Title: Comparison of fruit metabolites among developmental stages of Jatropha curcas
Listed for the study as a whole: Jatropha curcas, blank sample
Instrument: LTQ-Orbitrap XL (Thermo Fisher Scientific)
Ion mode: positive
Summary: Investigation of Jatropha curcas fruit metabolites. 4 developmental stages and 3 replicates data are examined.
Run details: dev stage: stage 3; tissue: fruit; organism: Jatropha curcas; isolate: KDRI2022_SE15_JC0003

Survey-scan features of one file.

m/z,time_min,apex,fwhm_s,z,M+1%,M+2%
225.980,4.83,5.3e4,16,-,-,-
670.879,4.83,4.6e4,10,-,-,-
314.954,4.83,4.6e4,9,-,-,-
553.602,4.83,4.4e4,14,-,-,-
171.064,4.83,3.9e4,15,-,-,-
261.031,4.85,3.4e5,16,1,24,33
270.946,4.85,3.1e5,18,1,31,-
143.051,4.85,2.7e5,16,-,-,-
283.027,4.85,2.7e5,16,1,26,29
329.006,4.85,2.4e5,18,-,-,-
122.537,4.85,1.9e5,15,-,-,-
123.041,4.85,1.8e5,7,-,-,-
183.964,4.85,1.7e5,15,-,-,-
427.951,4.85,1.6e5,12,-,-,-
545.918,4.85,1.2e5,12,2,89,-
249.046,4.85,1.1e5,21,-,-,-
103.051,4.85,1.0e5,13,-,-,-
288.042,4.85,1.0e5,15,-,-,-
366.965,4.85,8.6e4,15,-,-,-
265.023,4.85,8.2e4,12,-,-,-
500.904,4.85,7.2e4,13,-,-,-
302.058,4.85,6.3e4,18,-,-,-
531.420,4.85,6.2e4,12,-,-,-
641.886,4.85,5.7e4,12,-,-,-
208.082,4.85,5.3e4,21,-,-,-
230.124,4.85,5.2e4,9,-,-,-
119.515,4.85,5.2e4,23,-,-,-
188.735,4.85,5.2e4,20,-,-,-
188.722,4.85,5.0e4,20,-,-,-
437.953,4.85,4.2e4,13,-,-,-
168.051,4.85,3.8e4,18,-,-,-
303.078,4.88,4.2e5,15,1,23,27
218.984,4.88,3.4e5,15,1,24,31
188.077,4.88,3.4e5,21,-,-,-
228.108,4.88,2.7e5,21,-,-,-
119.014,4.88,2.6e5,18,-,-,-
134.045,4.88,1.9e5,16,-,-,-
395.961,4.88,1.7e5,15,-,-,-
122.532,4.88,1.6e5,30,-,-,-
432.436,4.88,1.5e5,13,1,39,-
182.955,4.88,1.5e5,12,-,-,-
417.440,4.88,1.3e5,13,-,-,-
192.062,4.88,1.2e5,18,-,-,-
431.437,4.88,1.2e5,16,-,-,-
470.912,4.88,1.1e5,13,-,-,-
281.978,4.88,1.1e5,18,-,-,-
289.985,4.88,1.0e5,18,-,-,-
331.004,4.88,9.8e4,15,-,-,-
402.937,4.88,9.7e4,13,-,-,-
367.963,4.88,9.5e4,13,2,69,-
584.892,4.88,9.2e4,12,-,-,-
698.873,4.88,8.7e4,13,-,-,-
525.905,4.88,8.1e4,12,-,-,-
452.951,4.88,7.6e4,10,-,-,-
113.532,4.88,7.3e4,16,-,-,-
120.013,4.88,7.1e4,20,-,-,-
491.610,4.88,6.5e4,12,3,91,-
231.035,4.88,6.0e4,18,-,-,-
577.575,4.88,5.8e4,9,-,-,-
290.984,4.88,5.6e4,13,-,-,-
554.900,4.88,5.5e4,15,-,-,-
212.077,4.88,5.2e4,13,-,-,-
188.725,4.88,5.1e4,21,-,-,-
556.967,4.88,4.9e4,16,-,-,-
638.886,4.88,4.9e4,13,-,-,-
184.954,4.88,4.9e4,6,-,-,-
544.590,4.88,4.6e4,7,3,146,-
188.710,4.88,4.2e4,20,-,-,-
188.713,4.88,4.0e4,21,-,-,-
114.988,4.90,4.3e5,12,-,-,-
105.004,4.90,3.9e5,18,-,-,-
157.015,4.90,3.6e5,15,-,-,-
496.910,4.90,3.2e5,15,-,-,-
130.041,4.90,3.0e5,18,-,-,-
442.987,4.90,2.2e5,15,-,-,-
175.045,4.90,2.2e5,18,-,-,-
497.910,4.90,1.9e5,13,-,-,-
151.042,4.90,1.9e5,9,-,-,-
184.960,4.90,1.8e5,18,-,-,-
412.921,4.90,1.8e5,16,-,-,-
211.093,4.90,1.7e5,18,-,-,-
582.895,4.90,1.7e5,12,2,60,-
286.959,4.90,1.6e5,16,-,-,-
443.987,4.90,1.5e5,15,-,-,-
182.956,4.90,1.5e5,10,-,-,-
444.984,4.90,1.4e5,13,1,33,-
269.995,4.90,1.4e5,15,-,-,-
474.430,4.90,1.3e5,12,-,-,-
174.025,4.90,1.2e5,12,-,-,-
475.929,4.90,1.1e5,13,-,-,-
397.958,4.90,1.1e5,12,-,-,-
469.915,4.90,1.0e5,12,-,-,-
296.943,4.90,9.9e4,16,-,-,-
563.341,4.90,9.7e4,30,-,-,-
418.438,4.90,9.6e4,12,-,-,-
499.908,4.90,9.2e4,15,-,-,-
199.256,4.90,9.1e4,21,-,-,-
253.485,4.90,8.6e4,13,-,-,-
518.422,4.90,8.3e4,12,2,101,-
381.961,4.90,8.0e4,13,-,-,-
454.908,4.90,7.8e4,9,-,-,-
151.023,4.90,7.6e4,16,-,-,-
240.953,4.90,7.6e4,15,-,-,-
140.526,4.90,7.5e4,21,-,-,-
461.431,4.90,7.4e4,15,-,-,-
460.933,4.90,7.3e4,12,-,-,-
287.960,4.90,7.2e4,15,-,-,-
610.890,4.90,6.8e4,15,-,-,-
447.434,4.90,6.5e4,12,-,-,-
446.936,4.90,6.4e4,12,-,-,-
188.732,4.90,6.3e4,16,-,-,-
401.940,4.90,6.1e4,15,-,-,-
190.075,4.90,5.9e4,15,-,-,-
188.738,4.90,5.8e4,20,-,-,-
313.970,4.90,5.7e4,16,-,-,-
134.996,4.90,5.5e4,18,-,-,-
188.719,4.90,5.5e4,20,-,-,-
188.729,4.90,5.4e4,20,-,-,-
188.716,4.90,5.2e4,15,-,-,-
245.995,4.90,5.0e4,18,-,-,-
188.741,4.90,5.0e4,18,-,-,-
611.891,4.90,5.0e4,18,-,-,-
555.900,4.90,4.9e4,9,-,-,-
297.944,4.90,4.8e4,12,-,-,-
125.040,4.90,4.6e4,20,-,-,-
577.440,4.90,3.8e4,18,-,-,-
295.969,4.93,4.3e5,12,-,-,-
125.986,4.93,4.2e5,12,-,-,-
132.998,4.93,3.3e5,18,-,-,-
167.013,4.93,2.3e5,17,-,-,-
190.980,4.93,2.3e5,8,-,-,-
263.934,4.93,2.2e5,8,-,-,-
269.011,4.93,2.1e5,15,-,-,-
338.470,4.93,2.0e5,15,-,-,-
216.072,4.93,1.9e5,18,-,-,-
149.953,4.93,1.8e5,12,-,-,-
239.967,4.93,1.7e5,15,-,-,-
112.068,4.93,1.7e5,10,-,-,-
131.521,4.93,1.7e5,7,-,-,-
265.930,4.93,1.6e5,8,-,-,-
532.420,4.93,1.5e5,12,2,89,-
431.938,4.93,1.5e5,15,-,-,-
474.930,4.93,1.4e5,15,2,73,-
432.937,4.93,1.4e5,15,-,-,-
131.023,4.93,1.3e5,21,-,-,-
418.939,4.93,1.2e5,15,2,49,-
272.953,4.93,1.1e5,12,-,-,-
252.985,4.93,1.1e5,18,-,-,-
102.034,4.93,1.1e5,9,-,-,-
315.000,4.93,1.1e5,15,-,-,-
194.147,4.93,1.1e5,28,-,-,-
140.028,4.93,9.3e4,20,-,-,-
110.509,4.93,9.3e4,15,-,-,-
451.950,4.93,8.9e4,16,-,-,-
531.921,4.93,8.8e4,16,-,-,-
582.584,4.93,8.7e4,10,3,97,-
297.967,4.93,8.4e4,4,-,-,-
194.975,4.93,7.9e4,8,-,-,-
267.929,4.93,7.4e4,6,-,-,-
386.924,4.93,7.4e4,15,-,-,-
547.917,4.93,7.3e4,12,-,-,-
192.976,4.93,7.2e4,11,-,-,-
253.983,4.93,7.1e4,15,-,-,-
109.522,4.93,6.4e4,12,-,-,-
545.418,4.93,6.4e4,15,-,-,-
612.888,4.93,6.3e4,13,-,-,-
188.744,4.93,6.2e4,18,-,-,-
102.055,4.93,6.2e4,7,-,-,-
413.882,4.93,6.0e4,13,-,-,-
401.281,4.93,5.8e4,12,-,-,-
188.747,4.93,5.6e4,18,-,-,-
299.901,4.93,5.3e4,10,-,-,-
347.476,4.93,5.1e4,16,-,-,-
198.940,4.93,4.8e4,12,-,-,-
255.939,4.95,1.7e5,6,-,-,-
304.960,4.95,1.1e5,9,-,-,-
189.079,4.95,9.3e4,9,-,-,-
306.957,4.95,9.2e4,9,-,-,-
281.480,4.95,6.9e4,18,-,-,-
190.098,4.95,6.9e4,18,-,-,-
384.919,4.95,6.9e4,8,-,-,-
128.022,4.95,5.4e4,13,-,-,-
217.990,4.98,5.0e4,8,-,-,-
570.594,4.98,4.8e4,8,3,123,-
356.923,4.98,4.3e4,5,-,-,-
118.050,4.98,4.3e4,8,-,-,-
215.994,5.00,2.3e5,11,-,-,-
243.989,5.00,5.0e4,10,-,-,-
585.930,5.00,4.8e4,11,3,86,-
253.135,5.03,2.4e5,10,2,21,-
625.276,5.06,7.2e4,21,1,40,-
154.014,5.06,6.1e4,10,-,-,-
553.268,5.06,4.5e4,12,3,77,-
151.097,5.06,4.3e4,19,-,-,-
415.453,5.06,3.7e4,10,-,-,-
182.985,5.09,2.2e5,21,-,-,-
134.064,5.09,7.0e4,24,-,-,-
267.268,5.09,5.8e4,20,1,25,-
109.579,5.09,5.6e4,9,-,-,-
175.090,5.09,5.2e4,24,-,-,-
116.053,5.09,4.9e4,20,-,-,-
202.997,5.09,4.0e4,11,-,-,-
177.034,5.12,3.5e5,11,1,12,-
141.959,5.12,2.7e5,21,-,-,-
195.088,5.12,1.4e5,24,-,-,-
133.097,5.12,1.3e5,7,-,-,-
166.036,5.12,7.6e4,22,-,-,-
328.321,5.12,6.9e4,16,-,-,-
436.342,5.12,6.8e4,14,1,32,-
199.181,5.12,6.7e4,22,-,-,-
127.039,5.12,6.6e4,24,-,-,-
237.187,5.12,6.3e4,25,-,-,-
150.058,5.12,6.2e4,22,-,-,-
415.703,5.12,5.5e4,11,-,-,-
199.030,5.12,5.5e4,18,-,-,-
284.019,5.12,5.3e4,25,-,-,-
297.058,5.12,5.1e4,23,-,-,-
300.290,5.12,4.3e4,15,-,-,-
391.284,5.15,2.5e5,18,1,28,-
1118.724,5.15,1.4e5,16,1,84,29
163.133,5.15,1.2e5,20,-,-,-
204.027,5.15,8.2e4,17,-,-,-
143.040,5.15,7.4e4,20,-,-,-
249.206,5.15,6.1e4,20,1,25,-
281.248,5.15,6.0e4,19,-,-,-
1146.755,5.15,5.0e4,16,1,83,-
269.248,5.15,5.0e4,20,-,-,-
102.013,5.15,4.8e4,17,-,-,-
153.095,5.15,4.8e4,11,-,-,-
297.243,5.15,4.6e4,20,-,-,-
540.612,5.18,3.1e5,15,3,90,-
283.263,5.18,3.0e5,22,1,19,-
255.232,5.18,1.2e5,22,-,-,-
179.013,5.18,6.3e4,17,-,-,-
235.185,5.18,6.1e4,22,1,25,-
131.052,5.18,5.8e4,24,-,-,-
546.278,5.18,5.5e4,9,-,-,-
119.107,5.18,5.0e4,20,-,-,-
553.261,5.18,5.0e4,17,3,95,-
382.029,5.18,5.0e4,24,-,-,-
282.021,5.18,4.5e4,24,-,-,-
223.058,5.18,4.1e4,17,-,-,-
179.070,5.18,4.0e4,13,-,-,-
237.090,5.18,3.9e4,27,-,-,-
100.112,5.18,3.8e4,19,-,-,-
171.149,5.21,3.9e5,22,1,10,-
130.086,5.21,2.5e5,9,-,-,-
1101.697,5.21,2.2e5,18,1,67,25
115.087,5.21,2.2e5,9,-,-,-
116.071,5.21,2.2e5,9,-,-,-
818.413,5.21,1.9e5,17,2,87,-
134.987,5.21,1.5e5,19,-,-,-
551.352,5.21,1.2e5,15,2,73,-
201.008,5.21,1.1e5,18,-,-,-
132.004,5.21,9.6e4,20,-,-,-
218.060,5.21,9.4e4,22,-,-,-
381.036,5.21,9.3e4,25,-,-,-
176.032,5.21,6.5e4,17,-,-,-
145.068,5.21,6.2e4,24,-,-,-
120.024,5.21,5.4e4,18,-,-,-
176.013,5.21,4.5e4,18,-,-,-
162.071,5.21,4.3e4,18,-,-,-
102.093,5.21,4.0e4,17,-,-,-
150.014,5.21,3.9e4,17,-,-,-
129.576,5.21,3.8e4,11,-,-,-
170.097,5.21,3.7e4,20,-,-,-
302.117,5.21,3.7e4,13,-,-,-
130.008,5.24,1.7e5,19,-,-,-
358.030,5.24,8.7e4,6,-,-,-
145.050,5.24,6.7e4,24,-,-,-
403.999,5.24,6.3e4,8,-,-,-
371.014,5.24,5.1e4,8,-,-,-
607.265,5.24,4.9e4,32,1,35,-
834.408,5.24,4.8e4,17,2,118,-
309.166,5.24,4.7e4,12,-,-,-
144.982,5.24,4.4e4,15,-,-,-
106.992,5.24,3.9e4,17,-,-,-
201.993,5.27,4.1e5,10,-,-,-
221.024,5.27,2.2e5,10,-,-,-
362.985,5.27,1.2e5,8,-,-,-
1123.679,5.27,9.4e4,17,1,59,-
487.109,5.27,6.7e4,8,-,-,-
545.944,5.27,6.2e4,15,-,-,-
178.977,5.27,6.1e4,8,-,-,-
410.967,5.27,5.5e4,6,-,-,-
235.186,5.27,5.5e4,19,-,-,-
235.176,5.27,5.3e4,25,-,-,-
189.980,5.27,4.4e4,13,-,-,-
195.063,5.27,4.2e4,15,-,-,-
148.953,5.27,4.1e4,9,-,-,-
282.222,5.27,3.9e4,18,-,-,-
821.406,5.31,4.9e4,8,-,-,-
429.241,5.34,1.9e5,26,1,26,-
321.219,5.34,1.8e5,26,1,20,-
829.393,5.34,1.6e5,11,2,92,-
647.237,5.34,1.5e5,14,1,40,-
320.866,5.34,8.5e4,6,-,-,-
228.909,5.34,7.6e4,9,-,-,-
189.053,5.34,5.9e4,26,-,-,-
335.199,5.34,5.5e4,26,-,-,-
156.077,5.34,5.5e4,28,-,-,-
245.115,5.34,4.1e4,24,-,-,-
410.848,5.34,3.9e4,9,-,-,-
380.765,5.37,3.8e5,7,-,-,-
196.869,5.37,2.5e5,7,-,-,-
364.791,5.37,2.5e5,7,-,-,-
464.727,5.37,2.4e5,7,-,-,-
258.900,5.37,2.3e5,12,-,-,-
174.887,5.37,2.2e5,7,-,-,-
214.841,5.37,2.1e5,7,-,-,-
448.753,5.37,2.1e5,5,-,-,-
532.714,5.37,1.8e5,5,-,-,-
342.861,5.37,1.8e5,14,-,-,-
616.676,5.37,1.3e5,7,-,-,-
784.599,5.37,1.2e5,5,-,-,-
201.089,5.37,1.1e5,26,-,-,-
298.802,5.37,1.0e5,7,-,-,-
550.686,5.37,9.6e4,7,-,-,-
786.597,5.37,8.3e4,7,-,-,-
578.771,5.37,5.4e4,9,-,-,-
662.733,5.37,5.3e4,10,-,-,-
494.810,5.37,5.0e4,9,-,-,-
122.918,5.37,4.9e4,15,-,-,-
174.938,5.37,4.6e4,9,-,-,-
344.859,5.37,3.8e4,10,-,-,-
510.784,5.40,2.0e5,12,-,-,-
122.922,5.40,2.0e5,5,-,-,-
426.823,5.40,1.8e5,12,-,-,-
548.688,5.40,1.8e5,7,-,-,-
632.650,5.40,1.3e5,7,-,-,-
700.637,5.40,1.3e5,7,-,-,-
716.611,5.40,1.2e5,7,-,-,-
466.725,5.40,1.1e5,7,-,-,-
382.764,5.40,1.1e5,7,-,-,-
512.782,5.40,7.9e4,14,-,-,-
884.535,5.40,7.7e4,7,-,-,-
800.573,5.40,7.6e4,7,-,-,-
634.648,5.40,7.1e4,7,-,-,-
718.609,5.40,6.7e4,7,-,-,-
108.949,5.40,5.5e4,12,-,-,-
874.571,5.40,5.1e4,8,-,-,-
908.562,5.40,4.0e4,7,-,-,-
678.707,5.43,1.9e5,12,-,-,-
594.746,5.43,1.6e5,14,-,-,-
762.669,5.43,1.6e5,11,-,-,-
846.630,5.43,1.5e5,10,1,19,67
930.592,5.43,1.5e5,10,1,26,73
764.666,5.43,9.3e4,10,-,-,-
596.744,5.43,8.5e4,12,-,-,-
428.821,5.43,6.2e4,12,-,-,-
897.597,5.43,5.7e4,8,1,59,-
652.700,5.43,5.2e4,10,-,-,-
746.695,5.43,5.0e4,11,-,-,-
830.657,5.43,4.1e4,10,-,-,-
1100.513,5.43,4.0e4,8,-,-,-
914.618,5.43,3.9e4,10,-,-,-
896.599,5.43,3.8e4,7,-,-,-
122.927,5.45,3.0e5,16,-,-,-
192.910,5.45,1.8e5,15,-,-,-
290.852,5.45,1.3e5,13,-,-,-
821.623,5.45,1.3e5,10,1,59,29
737.661,5.45,1.3e5,10,1,69,-
905.585,5.45,1.2e5,10,1,77,-
736.662,5.45,1.1e5,10,-,-,-
206.882,5.45,1.1e5,15,-,-,-
661.686,5.45,1.1e5,9,1,48,-
660.687,5.45,9.8e4,11,-,-,-
950.562,5.45,9.7e4,11,-,-,-
782.638,5.45,9.4e4,10,-,-,-
1014.554,5.45,9.1e4,10,-,-,-
680.705,5.45,8.8e4,12,-,-,-
820.624,5.45,8.7e4,11,-,-,-
989.547,5.45,8.5e4,11,1,80,-
866.600,5.45,8.4e4,13,-,-,-
1016.552,5.45,8.1e4,11,-,-,-
771.655,5.45,6.9e4,8,1,42,-
904.586,5.45,6.9e4,8,-,-,-
530.754,5.45,6.5e4,15,-,-,-
813.636,5.45,6.0e4,10,1,72,-
939.578,5.45,5.5e4,8,1,69,-
446.793,5.45,5.4e4,13,-,-,-
1034.524,5.45,5.4e4,9,-,-,-
855.617,5.45,5.2e4,8,-,-,-
1198.452,5.45,5.2e4,6,-,-,-
1098.516,5.45,5.1e4,8,-,-,-
124.924,5.45,5.0e4,13,-,-,-
1118.486,5.45,4.8e4,9,-,-,-
988.548,5.45,4.8e4,8,-,-,-
981.560,5.45,4.7e4,7,-,-,-
788.131,5.45,4.6e4,9,-,-,-
653.699,5.45,4.0e4,10,-,-,-
294.850,5.45,4.0e4,11,-,-,-
871.094,5.45,3.9e4,8,-,-,-
619.706,5.45,3.8e4,8,-,-,-
206.876,5.45,3.7e4,9,-,-,-
747.149,5.45,3.6e4,6,-,-,-
946.566,5.48,3.4e5,11,1,34,88
745.648,5.48,2.7e5,9,1,54,22
829.610,5.48,2.6e5,9,1,62,28
787.629,5.48,2.4e5,11,1,64,29
